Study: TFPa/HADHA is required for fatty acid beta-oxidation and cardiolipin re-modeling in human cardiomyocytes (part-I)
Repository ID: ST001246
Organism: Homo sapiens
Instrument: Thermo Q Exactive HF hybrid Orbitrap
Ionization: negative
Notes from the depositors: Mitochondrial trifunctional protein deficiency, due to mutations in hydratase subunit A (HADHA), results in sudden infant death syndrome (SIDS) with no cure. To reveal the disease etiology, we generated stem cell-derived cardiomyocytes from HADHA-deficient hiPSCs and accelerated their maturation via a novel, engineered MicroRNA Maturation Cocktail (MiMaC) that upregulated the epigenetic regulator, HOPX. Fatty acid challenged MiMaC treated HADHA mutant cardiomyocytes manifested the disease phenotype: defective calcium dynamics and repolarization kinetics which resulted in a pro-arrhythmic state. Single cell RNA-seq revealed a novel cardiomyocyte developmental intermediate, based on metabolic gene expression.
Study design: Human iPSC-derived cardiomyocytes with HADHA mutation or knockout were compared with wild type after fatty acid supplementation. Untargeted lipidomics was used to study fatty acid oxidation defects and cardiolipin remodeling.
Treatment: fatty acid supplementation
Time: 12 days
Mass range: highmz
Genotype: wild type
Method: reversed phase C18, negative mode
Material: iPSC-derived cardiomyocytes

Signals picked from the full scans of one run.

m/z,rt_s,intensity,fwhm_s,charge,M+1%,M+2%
1319.9731,736,3.4e4,16,1,127,-
1581.1342,736,2.6e4,4,1,77,-
1562.2026,736,2.2e4,17,1,136,-
1330.3326,736,1.8e4,6,-,-,-
1228.0213,736,1.8e4,9,-,-,-
1338.3713,736,1.7e4,8,-,-,-
1308.3585,736,1.5e4,5,-,-,-
1579.1324,736,1.5e4,15,-,-,-
1359.3676,736,1.4e4,2,-,-,-
1938.1125,736,1.3e4,9,-,-,-
1494.0987,736,1.3e4,12,-,-,-
1443.0608,736,1.3e4,10,-,-,-
1546.2439,737,3.7e4,4,1,68,-
1352.1231,737,2.2e4,2,-,-,-
1469.0787,737,2.1e4,5,1,86,-
1236.2953,737,2.0e4,9,1,111,-
1488.4480,737,1.4e4,3,-,-,-
1389.0493,737,9.0e4,18,-,-,-
1230.9839,737,8.8e4,17,-,-,-
1434.1244,737,8.6e4,12,-,-,-
1400.1288,737,8.2e4,23,-,-,-
1402.1329,737,7.8e4,21,-,-,-
1478.1240,737,7.4e4,14,1,76,-
1628.7676,737,5.7e4,7,-,-,-
1320.0511,737,5.7e4,12,1,73,-
1398.1665,737,5.4e4,18,1,117,-
1317.0806,737,5.1e4,9,-,-,-
1602.7428,737,4.5e4,9,-,-,-
1238.3137,737,4.2e4,4,1,88,30
1630.7738,737,4.1e4,7,-,-,-
1296.0326,737,4.1e4,11,-,-,-
1319.0328,737,4.1e4,13,-,-,-
1544.2412,737,4.1e4,11,-,-,-
1356.1208,737,3.8e4,16,1,100,-
1392.0841,737,3.7e4,12,-,-,-
1538.1860,737,3.7e4,14,1,73,-
1627.3479,737,3.7e4,13,-,-,-
1285.0842,737,3.6e4,13,-,-,-
1342.1068,737,3.5e4,14,1,111,-
1436.1327,737,3.5e4,13,1,60,-
1452.1462,737,3.5e4,13,-,-,-
1684.4094,737,3.5e4,14,-,-,-
1615.7541,737,3.3e4,9,1,68,-
1614.2732,737,3.3e4,16,-,-,-
1612.2726,737,3.3e4,11,-,-,-
1570.3159,737,3.1e4,6,1,106,80
1252.3285,737,2.9e4,4,1,72,-
1745.3738,737,2.9e4,6,-,-,-
1217.9683,737,2.9e4,19,1,54,-
1505.1569,737,2.6e4,7,-,-,-
1243.2344,737,2.2e4,4,-,-,-
1337.3894,737,2.2e4,4,-,-,-
1704.3387,737,2.1e4,13,1,74,-
1299.0991,737,2.1e4,20,-,-,-
1448.1203,737,2.1e4,12,-,-,-
1495.1237,737,2.1e4,4,-,-,-
1463.1600,737,2.0e4,10,-,-,-
1726.3558,737,2.0e4,10,-,-,-
1502.1383,737,2.0e4,13,-,-,-
1380.4212,737,2.0e4,6,-,-,-
1350.3993,737,2.0e4,4,1,86,75
1261.0602,737,2.0e4,7,-,-,-
1489.2038,737,2.0e4,13,-,-,-
1228.2158,737,1.9e4,3,-,-,-
1486.0955,737,1.9e4,6,-,-,-
1300.3051,737,1.9e4,9,-,-,-
1722.3718,737,1.9e4,9,-,-,-
1370.3383,737,1.8e4,7,1,98,90
1376.1415,737,1.7e4,4,-,-,-
1497.1512,737,1.7e4,13,1,69,-
1558.1324,737,1.7e4,14,-,-,-
1816.4169,737,1.6e4,14,-,-,-
1212.2173,737,1.6e4,4,1,96,-
1534.2988,737,1.6e4,10,-,-,-
1514.1030,737,1.6e4,3,1,87,-
1800.4945,737,1.5e4,5,-,-,-
1334.0925,737,1.5e4,6,-,-,-
1488.0820,737,1.5e4,11,1,92,-
1645.3556,737,1.5e4,10,-,-,-
1818.4161,737,1.5e4,8,-,-,-
1316.3190,737,1.5e4,4,-,-,-
1490.1881,737,1.3e4,10,-,-,-
1239.0386,737,6.3e4,13,1,63,-
1503.2141,737,4.3e4,21,-,-,-
1480.1423,737,3.6e4,17,1,72,-
1382.0021,737,2.7e4,5,-,-,-
1868.5720,737,2.7e4,12,-,-,-
1298.0078,737,2.2e4,7,1,99,-
1532.2314,737,2.0e4,18,-,-,-
1369.0660,737,1.8e4,10,-,-,-
1599.1639,737,1.7e4,12,-,-,-
1216.2110,737,1.5e4,8,-,-,-
1324.0393,737,1.5e4,14,-,-,-
1366.4112,737,1.4e4,3,-,-,-
1651.2640,737,1.4e4,11,1,117,95
1229.0229,737,1.7e4,13,-,-,-
1966.1440,737,1.4e4,10,-,-,-
1362.0146,737,3.6e4,15,-,-,-
1412.1011,737,2.6e4,12,-,-,-
1580.1311,737,2.4e4,14,-,-,-
1279.3450,737,2.2e4,5,-,-,-
1591.2914,737,1.7e4,8,-,-,-
1723.3789,737,1.4e4,13,-,-,-
1367.0705,737,7.2e4,13,1,64,-
1403.1365,737,4.5e4,14,-,-,-
1379.9993,737,4.4e4,17,-,-,-
1686.4112,737,4.0e4,18,-,-,-
1281.3650,737,4.0e4,5,1,34,-
1344.1134,737,3.0e4,9,-,-,-
1614.7508,737,2.6e4,7,-,-,-
1438.1202,737,2.6e4,13,-,-,-
1468.0759,737,2.5e4,13,-,-,-
1462.1628,737,2.4e4,12,-,-,-
1353.1279,737,2.4e4,3,1,68,-
1286.0846,737,2.3e4,13,-,-,-
1301.0643,737,2.3e4,4,-,-,-
1358.1313,737,2.2e4,10,-,-,-
1284.2807,737,2.1e4,9,-,-,-
1642.3576,737,2.1e4,12,-,-,-
1270.2658,737,2.1e4,5,1,81,-
1535.2957,737,2.0e4,7,-,-,-
1631.7760,737,2.0e4,5,-,-,-
1423.4666,737,1.9e4,4,-,-,-
1381.4165,737,1.9e4,5,-,-,-
1645.7943,737,1.8e4,6,-,-,-
1297.0329,737,1.8e4,4,-,-,-
1344.3476,737,1.8e4,4,-,-,-
1259.2629,737,1.6e4,3,-,-,-
1549.2251,737,1.5e4,8,-,-,-
1859.4580,737,1.5e4,3,-,-,-
1425.0365,737,1.5e4,13,-,-,-
1400.3908,737,1.5e4,2,-,-,-
1217.2173,737,1.5e4,3,-,-,-
1395.4320,737,1.5e4,5,-,-,-
1302.3085,737,1.4e4,4,-,-,-
1525.1828,737,1.4e4,9,-,-,-
1471.2119,737,1.4e4,5,-,-,-
1733.8192,737,1.3e4,3,-,-,-
1504.1416,738,1.7e4,8,-,-,-
1227.2390,738,1.3e4,6,-,-,-
1298.2956,738,2.0e4,6,-,-,-
1530.2273,738,1.8e4,15,-,-,-
1343.3525,738,1.4e4,4,1,109,-
1229.9805,738,8.7e4,16,-,-,-
1666.3915,738,8.2e4,23,-,-,-
1522.1754,738,6.8e4,16,-,-,-
1629.7707,738,6.8e4,8,-,-,-
1231.9856,738,5.9e4,14,1,53,-
1238.0372,738,5.9e4,15,-,-,-
1626.3463,738,5.5e4,26,-,-,-
1316.0770,738,5.4e4,5,-,-,-
1435.1349,738,5.1e4,12,-,-,-
1642.7840,738,5.0e4,7,1,129,87
1280.3594,738,4.5e4,5,-,-,-
1613.2731,738,4.4e4,15,-,-,-
1512.3503,738,4.2e4,1,1,35,-
1216.9682,738,4.0e4,18,-,-,-
1556.3096,738,4.0e4,23,1,41,-
1306.3721,738,3.5e4,4,1,111,-
1333.0945,738,3.3e4,14,-,-,-
1850.5604,738,3.3e4,18,-,-,-
1318.0811,738,3.2e4,6,-,-,-
1702.3352,738,2.8e4,16,1,95,-
1460.1543,738,2.5e4,3,-,-,-
1393.0894,738,2.4e4,12,1,68,-
1209.2642,738,2.4e4,4,-,-,-
1720.3615,738,2.3e4,8,-,-,-
1589.2824,738,2.3e4,7,-,-,-
1439.1232,738,2.2e4,23,-,-,-
1256.2503,738,2.1e4,1,1,85,95
1338.0520,738,2.1e4,3,1,114,86
1404.1392,738,2.1e4,11,-,-,-
1244.2420,738,2.0e4,6,-,-,-
1285.2807,738,2.0e4,6,-,-,-
1298.0977,738,2.0e4,14,-,-,-
1278.3424,738,2.0e4,6,-,-,-
1345.1144,738,1.9e4,5,-,-,-
1240.2458,738,1.9e4,5,1,101,-
1556.1281,738,1.9e4,14,-,-,-
1378.4310,738,1.8e4,6,1,114,-
1565.2065,738,1.7e4,12,-,-,-
1320.3897,738,1.6e4,4,-,-,-
1758.4438,738,1.5e4,12,-,-,-
1787.3818,738,1.4e4,1,-,-,-
1533.2279,738,1.4e4,9,-,-,-
1981.1622,738,1.4e4,8,-,-,-
1406.4599,738,1.4e4,4,-,-,-
1386.3982,738,1.4e4,7,1,92,-
1364.4151,738,1.4e4,5,-,-,-
1747.8316,738,1.3e4,2,-,-,-
1267.3475,739,3.2e4,6,-,-,-
1524.1854,739,2.3e4,11,-,-,-
1727.3555,739,2.2e4,8,-,-,-
1413.0975,739,2.2e4,2,-,-,-
1293.3608,739,1.9e4,3,-,-,-
1326.3257,739,1.9e4,9,-,-,-
1817.4160,739,1.8e4,11,-,-,-
1835.4439,739,1.8e4,13,-,-,-
1423.0495,739,1.8e4,7,1,92,-
1628.3517,739,1.7e4,5,-,-,-
1254.2626,739,1.7e4,3,1,100,-
1616.2909,739,1.7e4,2,-,-,-
1312.3138,739,1.7e4,5,-,-,-
1600.1722,739,1.6e4,12,-,-,-
1747.3767,739,1.5e4,16,-,-,-
1373.3864,739,1.5e4,1,-,-,-
1513.1069,739,1.4e4,13,-,-,-
1394.4354,739,1.3e4,5,-,-,-
1362.0888,739,1.3e4,3,-,-,-
1342.3402,739,1.4e4,4,-,-,-
1422.4710,739,2.0e4,6,-,-,-
1313.3148,739,2.0e4,4,-,-,-
1272.2750,739,1.8e4,8,-,-,-
1393.4510,739,1.8e4,4,-,-,-
1286.2873,739,1.7e4,10,-,-,-
1450.1222,739,1.3e4,3,-,-,-
1308.3882,740,4.0e4,4,1,77,-
1348.4197,740,3.4e4,4,1,106,-
1420.4784,740,1.8e4,3,1,101,-
1392.4513,740,1.7e4,3,-,-,-
1757.4447,740,1.5e4,14,-,-,-
1464.5230,740,1.4e4,5,1,116,66
1414.4279,740,1.4e4,5,1,92,-
1398.4017,740,1.3e4,2,-,-,-
1375.1457,740,5.3e4,13,-,-,-
1322.4068,740,3.8e4,5,1,85,36
1294.3763,740,2.7e4,3,1,82,-
1336.4231,740,2.6e4,5,-,-,-
1251.3113,740,2.1e4,3,-,-,-
1321.3930,740,1.9e4,3,-,-,-
1299.2983,740,1.8e4,8,-,-,-
1869.5665,740,1.7e4,6,-,-,-
1701.3342,740,1.6e4,17,-,-,-
1362.4394,740,1.5e4,5,-,-,-
1207.9405,740,1.5e4,2,3,146,-
1283.2977,740,2.1e4,6,-,-,-
1434.4948,740,1.5e4,2,1,88,81
1859.4581,740,1.3e4,1,-,-,-
1562.3998,741,2.1e4,1,1,100,70
1576.4168,741,5.2e4,2,1,99,62
1545.1906,741,2.3e4,1,-,-,-
1327.3292,741,1.9e4,6,-,-,-
1205.9444,742,1.3e4,5,1,96,-
1214.2362,742,2.9e4,4,1,108,-
1341.3471,742,2.0e4,6,-,-,-
1228.2503,742,6.6e4,3,1,88,-
1685.8341,742,6.0e4,7,-,-,-
1624.3435,742,5.6e4,26,-,-,-
1685.4104,742,5.3e4,18,-,-,-
1670.8155,742,5.2e4,6,-,-,-
1446.1833,742,4.8e4,18,1,44,-
1672.8231,742,4.3e4,6,-,-,-
1364.4543,742,3.8e4,4,1,91,35
1206.2084,742,3.6e4,3,-,-,-
1390.4680,742,3.4e4,3,1,108,-
1502.2156,742,3.3e4,3,-,-,-
1351.4413,742,3.0e4,5,1,38,-
1656.7998,742,2.7e4,3,1,125,86
1721.3705,742,2.4e4,5,-,-,-
1337.4258,742,2.4e4,5,1,33,-
1201.2221,742,2.3e4,6,-,-,-
1250.3086,742,2.2e4,4,-,-,-
1728.3570,742,2.0e4,5,-,-,-
1226.2833,742,1.9e4,3,1,69,-
1462.5218,742,1.8e4,3,1,109,-
1212.2654,742,1.7e4,3,1,84,-
1282.2918,742,1.7e4,5,-,-,-
1422.0475,742,1.7e4,16,-,-,-
1287.2932,742,1.6e4,6,-,-,-
1296.3056,742,1.5e4,5,1,106,-
1405.4899,742,1.5e4,5,-,-,-
1980.6611,742,1.4e4,15,-,-,-
1454.4647,742,1.4e4,3,-,-,-
1775.8661,742,1.4e4,7,-,-,-
1507.5597,742,1.4e4,7,-,-,-
1310.0791,742,1.3e4,3,-,-,-
1787.3872,742,1.3e4,1,-,-,-
1310.3232,742,1.3e4,5,-,-,-
1687.8435,742,1.7e4,7,-,-,-
1671.8188,743,6.8e4,7,-,-,-
1242.2664,743,5.3e4,4,1,106,-
1684.8306,743,4.9e4,7,-,-,-
1686.8382,743,4.7e4,7,-,-,-
1256.2814,743,4.1e4,4,-,-,-
1392.4823,743,3.9e4,5,1,71,-
1207.2125,743,3.6e4,3,-,-,-
1220.2242,743,2.9e4,4,1,107,-
1548.2169,743,2.4e4,5,-,-,-
1546.2003,743,2.3e4,1,-,-,-
1590.2850,743,2.3e4,17,-,-,-
1544.1952,743,2.2e4,2,-,-,-
1292.3562,743,2.2e4,3,-,-,-
1369.3778,743,2.1e4,3,-,-,-
1379.4755,743,2.1e4,3,-,-,-
1342.3541,743,2.1e4,5,-,-,-
1588.2794,743,2.0e4,13,-,-,-
1314.3198,743,1.9e4,9,-,-,-
1744.3704,743,1.9e4,7,-,-,-
1673.8280,743,1.8e4,8,-,-,-
1404.4858,743,1.8e4,3,-,-,-
1939.6081,743,1.7e4,5,-,-,-
1506.1786,743,1.7e4,3,1,80,-
1505.5770,743,1.6e4,3,1,99,-
1311.3262,743,1.5e4,3,-,-,-
1471.4960,743,1.5e4,6,-,-,-
1338.3553,743,1.5e4,4,-,-,-
1240.2989,743,1.4e4,3,-,-,-
1800.4981,743,1.4e4,5,-,-,-
1394.0940,743,1.4e4,2,-,-,-
1526.5335,743,1.4e4,2,-,-,-
1482.4813,743,1.3e4,1,-,-,-
1457.4797,743,1.3e4,4,-,-,-
1504.2156,743,3.1e4,13,-,-,-
1328.3323,743,1.9e4,3,-,-,-
1324.3354,743,1.8e4,3,1,119,-
1355.3633,743,1.6e4,4,-,-,-
1468.4794,743,1.4e4,4,-,-,-
1329.3363,743,1.5e4,9,-,-,-
1378.4665,744,2.3e4,7,-,-,-
1383.3928,744,1.7e4,5,-,-,-
1506.5638,744,1.5e4,3,-,-,-
1505.1961,744,2.1e4,7,-,-,-
1270.2972,744,6.0e4,4,-,-,-
1257.2843,744,4.1e4,5,-,-,-
1268.3313,744,1.7e4,4,1,83,-
1419.5043,744,1.4e4,2,-,-,-
1249.2583,744,3.0e4,4,-,-,-
1202.2279,744,2.9e4,4,-,-,-
1406.5012,744,2.8e4,5,1,107,43
1254.3096,744,2.4e4,3,1,75,-
1432.5158,744,2.3e4,4,1,127,-
1234.2400,744,2.1e4,4,-,-,-
1204.2335,744,1.9e4,4,1,74,-
1339.3587,744,1.7e4,4,-,-,-
1447.5371,744,1.6e4,4,-,-,-
1502.1401,744,1.5e4,1,-,-,-
1549.6068,744,1.4e4,5,-,-,-
1315.3285,744,1.4e4,5,-,-,-
1428.4545,744,1.4e4,4,-,-,-
1852.5634,744,1.3e4,2,-,-,-
1504.5698,744,1.3e4,4,-,-,-
1250.2590,745,1.3e4,3,-,-,-
1216.2441,745,4.4e4,4,-,-,-
1248.2546,745,3.5e4,4,-,-,-
1203.2328,745,2.5e4,4,-,-,-
1235.2430,745,2.0e4,4,-,-,-
1397.4110,745,1.9e4,5,-,-,-
1376.1465,745,1.5e4,4,-,-,-
1282.3448,745,1.4e4,4,-,-,-
1334.4053,746,1.6e4,5,1,99,-
1590.6585,746,1.4e4,4,-,-,-
1668.3943,746,9.0e4,28,-,-,-
1312.3438,746,7.0e4,3,1,91,-
1625.3455,746,7.0e4,26,-,-,-
1285.3145,746,6.2e4,5,-,-,-
1244.2730,746,5.7e4,5,1,79,56
1271.2998,746,5.7e4,5,1,74,47
1326.3586,746,5.3e4,4,-,-,-
1258.2888,746,5.2e4,4,1,86,-
1298.3282,746,4.7e4,5,1,106,-
1712.8625,746,4.6e4,7,1,120,85
1545.2448,746,4.6e4,2,-,-,-
1284.3127,746,4.5e4,4,-,-,-
1726.8781,746,4.3e4,5,1,135,102
1849.5589,746,3.9e4,25,-,-,-
1217.2489,746,3.6e4,4,1,77,47
1230.2558,746,3.5e4,7,1,64,47
1262.2709,746,3.2e4,4,1,86,34
1291.3045,746,3.0e4,4,-,-,-
1643.3592,746,2.9e4,19,-,-,-
1296.3554,746,2.9e4,2,1,73,-
1448.5481,746,2.8e4,5,1,96,53
1434.5300,746,2.8e4,6,1,91,-
1547.2333,746,2.7e4,7,-,-,-
1420.5174,746,2.6e4,2,1,61,-
1370.3856,746,2.5e4,4,-,-,-
1276.2854,746,2.3e4,3,1,77,-
1474.5631,746,2.3e4,3,1,115,-
1851.5612,746,2.2e4,15,-,-,-
1462.5643,746,2.2e4,3,-,-,-
1687.4145,746,2.1e4,3,-,-,-
1366.3815,746,2.1e4,2,1,89,-
1467.4887,746,2.1e4,4,-,-,-
1310.3765,746,2.1e4,4,1,77,-
1866.5695,746,2.0e4,1,1,157,-
1982.6637,746,2.0e4,21,-,-,-
1746.3740,746,1.9e4,18,-,-,-
1482.5034,746,1.7e4,2,-,-,-
1411.4250,746,1.7e4,6,-,-,-
1581.3389,746,1.7e4,2,-,-,-
1522.5471,746,1.6e4,2,-,-,-
1484.5117,746,1.6e4,5,-,-,-
1377.4558,746,1.6e4,4,-,-,-
1352.3755,746,1.6e4,3,-,-,-
1316.3306,746,1.6e4,2,-,-,-
1817.9145,746,1.5e4,8,-,-,-
1489.1988,746,1.5e4,3,-,-,-
1381.4043,746,1.5e4,4,-,-,-
1526.5592,746,1.4e4,2,-,-,-
1511.5442,746,1.4e4,8,-,-,-
